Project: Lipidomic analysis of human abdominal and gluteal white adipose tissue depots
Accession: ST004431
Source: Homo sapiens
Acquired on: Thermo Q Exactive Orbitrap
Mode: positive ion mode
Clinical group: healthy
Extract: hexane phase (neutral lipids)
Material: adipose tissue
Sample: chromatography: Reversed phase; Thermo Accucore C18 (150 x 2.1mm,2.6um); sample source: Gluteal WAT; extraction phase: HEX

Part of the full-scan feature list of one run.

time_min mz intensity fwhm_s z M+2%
27.84 371.102 9.5e4 80 - -
27.89 319.285 1.2e5 352 - -
27.89 279.181 1.0e5 206 - -
27.89 285.299 8.6e4 51 - -
27.93 329.006 1.6e6 514 - -
27.93 655.337 1.1e5 162 - -
27.93 261.222 8.8e4 98 - -
27.97 446.276 1.4e6 588 - -
27.97 275.259 2.1e5 517 - -
27.97 328.012 1.8e5 474 - -
27.97 287.222 1.2e5 371 - -
27.97 359.860 1.1e5 249 - -
27.97 448.352 1.1e5 174 - -
27.97 637.562 1.0e5 104 - -
27.97 356.289 9.9e4 154 - -
27.97 497.832 9.5e4 29 - -
27.97 478.179 8.8e4 61 - -
27.97 773.276 7.8e4 24 - -
28.06 1075.039 1.6e5 11 - -
28.06 532.386 8.7e4 48 - -
28.15 263.082 1.2e5 248 - -
28.15 801.696 1.1e5 19 - -
28.15 269.175 1.0e5 93 - -
28.15 390.323 1.0e5 122 - -
28.20 402.825 1.8e5 409 - -
28.20 641.592 9.1e4 42 - -
28.20 605.552 8.8e4 56 - -
28.20 335.257 8.7e4 56 - -
28.24 264.853 8.3e4 16 - -
28.28 896.721 1.0e5 144 - -
28.28 282.280 9.8e4 27 - -
28.28 596.438 9.6e4 96 - -
28.28 351.253 9.4e4 267 - -
28.28 486.380 9.3e4 21 - -
28.28 258.137 8.7e4 19 - -
28.33 255.232 2.3e5 588 - -
28.33 267.173 2.0e5 514 - -
28.37 652.553 1.2e5 130 - -
28.37 312.226 9.0e4 56 - -
28.37 276.879 7.6e4 21 - -
28.42 300.218 9.9e4 82 - -
28.42 552.508 9.3e4 53 - -
28.42 518.370 8.4e4 19 - -
28.50 401.218 1.5e5 412 - -
28.50 651.337 9.1e4 32 - -
28.50 294.215 8.0e4 69 - -
28.55 504.391 1.1e5 274 - -
28.55 592.542 1.1e5 357 - -
28.55 702.538 9.4e4 53 - -
28.59 556.443 2.7e5 583 - -
28.59 647.385 1.4e5 423 - -
28.59 301.901 1.1e5 243 - -
28.59 272.223 7.8e4 24 - -
28.59 336.239 7.5e4 19 - -
28.64 665.462 9.0e4 48 - -
28.64 340.930 7.8e4 24 - -
28.68 328.358 1.1e5 365 - -
28.68 341.233 8.8e4 82 - -
28.73 565.820 9.3e4 16 - -
28.73 557.446 8.8e4 96 - -
28.77 252.051 1.2e5 404 - -
28.77 289.179 9.9e4 117 - -
28.82 363.311 9.9e4 93 - -
28.82 521.458 8.0e4 27 - -
28.82 508.387 7.9e4 21 - -
28.86 470.813 1.6e5 357 - -
28.86 429.844 1.3e5 293 - -
28.90 263.165 9.9e4 51 - -
28.90 490.376 9.0e4 85 - -
28.95 453.399 8.8e4 133 - -
28.99 274.882 1.2e5 371 - -
28.99 836.735 1.1e5 163 - -
29.08 918.812 2.1e5 474 1 -
29.08 916.797 1.5e5 371 - -
29.08 894.808 1.0e5 27 - -
29.08 885.785 1.0e5 32 - -
29.08 861.775 9.8e4 21 - -
29.08 312.226 9.7e4 90 - -
29.08 425.135 9.4e4 37 - -
29.13 376.270 1.7e5 498 - -
29.13 276.879 8.1e4 16 - -
29.17 420.333 8.3e4 32 - -
29.21 493.351 1.9e5 445 - -
29.21 282.280 1.0e5 72 - -
29.26 497.832 9.5e4 83 - -
29.26 388.255 8.6e4 27 - -
29.26 518.370 8.5e4 32 - -
29.30 257.137 8.7e4 27 - -
29.35 331.003 5.3e5 514 - -
29.35 427.848 1.7e5 420 - -
29.35 363.311 9.3e4 69 - -
29.35 478.179 9.2e4 45 - -
29.35 291.872 7.5e4 21 - -
29.39 563.823 1.4e5 396 - -
29.39 333.301 1.0e5 154 - -
29.39 552.412 9.2e4 27 - -
29.44 919.816 9.4e4 29 - -
29.44 271.190 8.2e4 56 - -
29.48 285.299 1.1e5 146 - -
29.48 337.217 8.4e4 24 - -
29.57 336.311 1.4e5 445 - -
29.61 344.866 2.0e5 437 - -
29.61 259.191 1.8e5 458 - -
29.61 626.237 1.6e5 447 - -
29.61 258.137 9.9e4 91 - -
29.61 416.355 9.8e4 117 - -
29.66 400.828 2.0e5 398 - -
29.66 270.280 1.8e5 398 - -
29.66 468.816 1.8e5 374 - -
29.66 538.801 1.6e5 360 - -
29.66 335.257 8.9e4 21 - -
29.66 779.661 8.8e4 40 - -
29.66 269.175 8.4e4 43 - -
29.70 253.180 1.5e5 431 - -
29.75 454.294 9.2e4 85 - -
29.79 330.009 1.7e5 461 - -
29.79 576.508 1.1e5 352 - -
29.84 618.350 2.7e5 575 - -
29.84 495.835 1.4e5 407 - -
29.84 294.215 9.7e4 48 - -
29.84 820.780 9.3e4 45 - -
29.84 552.412 8.8e4 48 - -
29.92 507.861 1.0e5 51 - -
29.92 521.458 8.9e4 35 - -
29.97 371.102 9.7e4 21 - -
29.97 470.334 9.4e4 117 - -
29.97 261.222 9.1e4 67 - -
29.97 637.562 8.6e4 32 - -
30.01 260.950 8.8e4 35 - -
30.06 911.800 9.4e4 51 - -
30.06 335.257 8.7e4 11 - -
30.06 552.508 7.9e4 24 - -
30.06 299.148 7.5e4 13 - -
30.10 606.788 1.4e5 325 - -
30.15 319.225 8.9e4 98 - -
30.15 453.399 8.8e4 35 - -
30.15 665.462 8.0e4 45 - -
30.19 424.204 9.8e4 176 - -
30.19 464.913 9.6e4 16 - -
30.19 557.446 9.1e4 16 - -
30.24 478.179 9.5e4 27 - -
30.24 869.699 9.3e4 45 - -
30.24 420.969 9.3e4 13 - -
30.24 932.863 8.6e4 16 - -
30.24 738.662 8.5e4 27 - -
30.32 631.810 1.3e5 303 - -
30.32 390.323 1.0e5 64 - -
30.32 504.391 1.0e5 98 - -
30.32 416.355 8.5e4 29 - -
30.37 342.869 3.3e5 426 - -
30.37 769.711 8.8e4 24 - -
30.37 325.238 8.4e4 40 - -
30.41 448.351 9.4e4 146 - -
30.41 486.380 8.6e4 24 - -
30.46 489.877 9.3e4 37 - -
30.50 284.911 2.4e5 469 - -
30.50 425.135 9.0e4 29 - -
30.55 596.438 9.2e4 19 - -
30.59 284.962 3.9e5 376 - -
30.59 452.396 3.2e5 580 - -
30.59 674.776 1.2e5 247 - -
30.59 699.798 1.1e5 218 - -
30.59 550.219 9.5e4 69 - -
30.63 624.238 4.0e5 525 - -
30.63 888.767 2.0e5 263 - -
30.63 740.766 1.1e5 133 - -
30.63 356.289 9.9e4 88 - -
30.63 779.661 9.1e4 43 - -
30.63 464.913 8.4e4 16 - -
30.68 604.791 1.4e5 330 - -
30.68 425.366 1.4e5 437 - -
30.68 303.158 9.1e4 37 - -
30.68 830.809 8.7e4 16 - -
30.72 550.493 1.1e5 371 - -
30.72 335.221 1.1e5 271 - -
30.72 582.511 1.1e5 106 - -
30.72 919.816 1.1e5 90 - -
30.72 891.823 9.5e4 48 - -
30.72 337.217 8.2e4 43 - -
30.77 298.348 1.5e5 474 - -
30.77 954.758 1.0e5 53 - -
30.77 279.181 1.0e5 125 - -
30.77 312.226 9.0e4 66 - -
30.77 373.296 9.0e4 51 - -
30.77 648.464 8.5e4 27 - -
30.81 284.994 1.4e5 316 - -
30.81 446.349 9.9e4 24 - -
30.81 341.233 9.3e4 32 - -
30.81 637.562 8.7e4 16 - -
30.90 263.082 8.7e4 24 - -
30.94 288.956 1.2e5 344 - -
30.94 907.846 8.8e4 13 - -
30.99 319.225 1.0e5 27 - -
30.99 702.538 1.0e5 175 - -
31.12 497.426 9.1e4 74 - -
31.17 381.226 1.1e5 277 - -
31.17 486.380 8.7e4 29 - -
31.21 416.355 9.2e4 29 - -
31.21 285.299 8.7e4 24 - -
31.21 557.446 8.4e4 21 - -
31.21 301.901 8.3e4 13 - -
31.25 412.854 4.1e5 415 - -
31.25 571.462 1.4e5 442 - -
31.25 738.662 1.0e5 40 - -
31.25 333.301 9.4e4 85 - -
31.25 907.846 8.7e4 16 - -
31.25 263.165 8.6e4 13 - -
31.30 625.239 2.5e5 562 - -
31.30 442.302 2.3e5 412 - -
31.30 637.562 9.6e4 24 - -
31.30 337.217 9.3e4 48 - -
31.30 446.349 8.7e4 29 - -
31.30 863.754 8.4e4 27 - -
31.34 452.323 8.5e5 601 - -
31.34 659.289 1.8e5 406 - -
31.34 765.645 1.1e5 109 - -
31.34 684.579 9.2e4 93 - -
31.39 496.422 3.1e5 594 - -
31.39 628.500 1.2e5 304 - -
31.39 767.697 9.2e4 141 - -
31.39 371.102 9.0e4 27 - -
31.43 685.437 2.7e5 428 - -
31.43 752.792 1.8e5 213 - -
31.43 294.215 8.8e4 69 - -
31.48 441.299 7.2e5 436 - -
31.48 820.780 1.3e5 143 - -
31.52 363.311 9.4e4 74 - -
31.52 767.785 8.9e4 53 - -
31.52 305.173 8.6e4 21 - -
31.56 269.175 9.4e4 69 - -
31.61 888.805 9.8e4 48 - -
31.70 549.415 1.6e5 464 - -
31.70 903.753 9.6e4 53 - -
31.74 616.817 2.4e5 266 - -
31.74 421.889 1.2e5 181 - -
31.79 619.353 9.9e4 21 - -
31.83 336.129 3.8e5 434 - -
31.83 672.779 1.4e5 287 - -
31.83 488.957 1.3e5 229 - -
31.83 751.630 8.9e4 29 - -
31.87 261.077 1.7e5 384 - -
31.92 393.299 8.8e5 466 - -
31.92 410.857 6.1e5 431 - -
31.92 546.833 4.3e5 301 - -
31.92 818.782 1.9e5 199 - -
31.92 455.315 1.8e5 415 - -
31.92 489.877 1.1e5 80 - -
31.92 285.299 8.6e4 40 - -
31.96 478.845 4.8e5 406 - -
31.96 354.895 3.9e5 309 - -
31.96 291.254 2.6e5 580 - -
31.96 380.338 2.4e5 551 - -
31.96 385.155 2.0e5 409 - -
31.96 469.394 1.3e5 401 - -
31.96 293.174 1.1e5 314 - -
31.96 255.196 9.9e4 48 - -
31.96 497.425 8.4e4 29 - -
32.01 684.805 2.2e5 253 - -
32.05 682.808 3.4e5 269 - -
32.05 430.244 2.2e5 268 - -
32.05 686.441 1.3e5 282 - -
32.05 644.495 1.3e5 415 - -
32.10 569.435 2.1e5 266 1 -
32.10 429.262 2.0e5 439 - -
32.10 454.294 1.0e5 58 - -
32.10 453.399 8.1e4 35 - -
32.14 614.820 4.0e5 282 - -
32.14 740.766 1.0e5 48 - -
32.18 548.830 2.8e5 316 - -
32.18 536.804 1.6e5 357 - -
32.18 251.164 1.1e5 349 - -
32.18 537.537 9.2e4 29 - -
32.23 415.274 3.4e5 428 - -
32.23 469.330 2.7e5 428 - -
32.23 311.258 1.9e5 528 - -
32.23 478.179 8.8e4 21 - -
32.27 420.886 1.8e6 287 - -
32.27 302.145 3.8e5 453 - -
32.27 750.795 2.8e5 234 - -
32.27 483.410 1.8e5 543 - -
32.27 886.767 1.3e5 159 - -
32.27 267.158 1.1e5 293 - -
32.27 615.486 9.5e4 24 - -
32.32 429.241 7.2e5 290 - -
32.32 394.303 2.5e5 324 - -
32.32 556.944 9.4e4 48 - -
32.36 521.383 3.0e5 469 - -
32.36 385.236 1.6e5 395 - -
32.36 513.420 1.2e5 72 - -
32.41 348.991 2.5e5 341 - -
32.41 553.461 1.2e5 234 - -
32.41 450.897 1.2e5 199 - -
32.41 954.757 1.1e5 77 - -
32.41 420.969 9.4e4 21 - -
32.41 352.985 9.2e4 61 - -
32.41 305.173 8.3e4 21 - -
32.45 335.126 1.7e6 434 - -
32.45 352.898 1.2e6 335 - -
32.45 422.883 5.7e5 269 - -
32.45 490.871 4.4e5 242 - -
32.45 425.216 3.8e5 472 - -
32.45 480.842 3.2e5 373 - -
32.45 507.861 1.1e5 90 - -
32.45 464.912 1.0e5 50 - -
32.45 301.901 9.5e4 56 - -
32.49 437.876 3.6e5 501 - -
32.49 505.864 3.4e5 469 - -
32.49 573.852 2.7e5 309 - -
32.49 641.839 2.6e5 221 - -
32.49 709.827 2.1e5 231 - -
32.49 845.802 1.4e5 157 - -
32.49 439.873 1.2e5 287 - -
32.49 343.132 1.2e5 21 - -
32.49 341.233 8.3e4 29 - -
32.54 349.061 2.8e5 352 - -
32.54 311.930 2.6e5 239 - -
32.54 777.814 1.9e5 181 - -
32.54 425.135 1.2e5 69 - -
32.54 258.137 1.2e5 141 - -
32.54 351.253 9.4e4 29 - -
32.58 304.300 1.7e6 533 1 -
32.58 326.379 1.6e6 588 - -
32.58 488.874 1.4e6 255 - -
32.58 556.861 1.3e6 223 - -
32.58 624.849 1.1e6 186 - -
32.58 447.905 1.0e6 24 - -
32.58 692.836 9.7e5 157 1 36
32.58 760.824 8.1e5 90 - -
32.58 515.893 7.9e5 19 - -
32.58 583.880 7.1e5 16 - -
32.58 828.811 6.4e5 32 - -
32.58 379.917 6.1e5 85 - -
32.58 259.133 6.0e5 181 - -
32.58 651.868 6.0e5 16 - -
32.58 896.800 4.9e5 21 - -
32.58 299.111 4.7e5 480 - -
32.58 365.106 3.9e5 13 - -
32.58 626.846 3.6e5 167 - -
32.58 558.858 3.6e5 231 - -
32.58 343.296 3.3e5 546 - -
32.58 332.332 3.0e5 596 - -
32.58 762.821 2.7e5 85 - -
32.58 340.358 2.6e5 362 - -
32.58 1100.761 2.3e5 13 - -
32.58 350.988 2.3e5 332 - -
32.58 891.785 2.2e5 501 - -
32.58 342.374 2.1e5 488 - -
32.58 417.346 2.1e5 189 - -
32.58 830.809 1.9e5 85 - -
32.58 479.263 1.5e5 271 - -
32.58 651.336 1.4e5 192 - -
32.58 303.159 1.2e5 35 - -
32.58 919.816 1.0e5 61 - -
32.63 1110.790 1.6e6 11 - -
32.63 804.846 1.5e6 11 - -
32.63 736.859 1.5e6 11 - -
32.63 872.833 1.1e6 8 - -
32.63 256.962 1.0e6 16 - -
32.63 1178.778 1.0e6 8 - -
32.63 270.978 8.8e5 58 - -
32.63 668.872 7.1e5 11 - -
32.63 423.200 6.9e5 293 1 -
32.63 451.231 6.7e5 213 1 -
32.63 460.925 6.2e5 13 - -
32.63 719.855 5.6e5 13 - -
32.63 787.843 4.8e5 13 - -
32.63 528.913 4.6e5 13 - -
32.63 351.100 4.6e5 35 1 -
32.63 964.785 4.4e5 13 - -
32.63 474.941 4.1e5 13 - -
32.63 596.900 4.1e5 13 - -
32.63 664.888 3.9e5 11 - -
32.63 855.830 3.5e5 13 - -
32.63 365.278 3.4e5 13 - -
32.63 732.875 3.2e5 11 - -
32.63 923.816 3.1e5 11 - -
32.63 542.929 3.0e5 13 - -
32.63 392.938 2.9e5 13 - -
32.63 991.804 2.8e5 11 - -
32.63 610.916 2.8e5 11 - -
32.63 765.838 2.6e5 11 - -
32.63 406.953 2.5e5 13 - -
32.63 800.863 2.4e5 11 - -
32.63 678.903 2.4e5 8 - -
32.63 1032.773 2.4e5 16 - -
32.63 847.333 2.4e5 8 - -
32.63 304.155 2.1e5 357 - -
32.63 284.332 1.9e5 19 - -
32.63 294.241 1.7e5 85 - -
32.63 261.111 1.5e5 239 - -
32.63 271.189 1.4e5 186 - -
32.63 457.278 1.4e5 11 - -
32.63 319.225 1.3e5 93 - -
32.63 289.178 1.2e5 178 - -
32.67 446.889 1.4e6 11 - -
32.67 378.901 1.0e6 11 - -
32.67 514.876 9.1e5 11 - -
32.67 582.864 7.5e5 11 - -
32.67 650.851 7.3e5 11 - -
32.67 273.168 6.8e5 29 - -
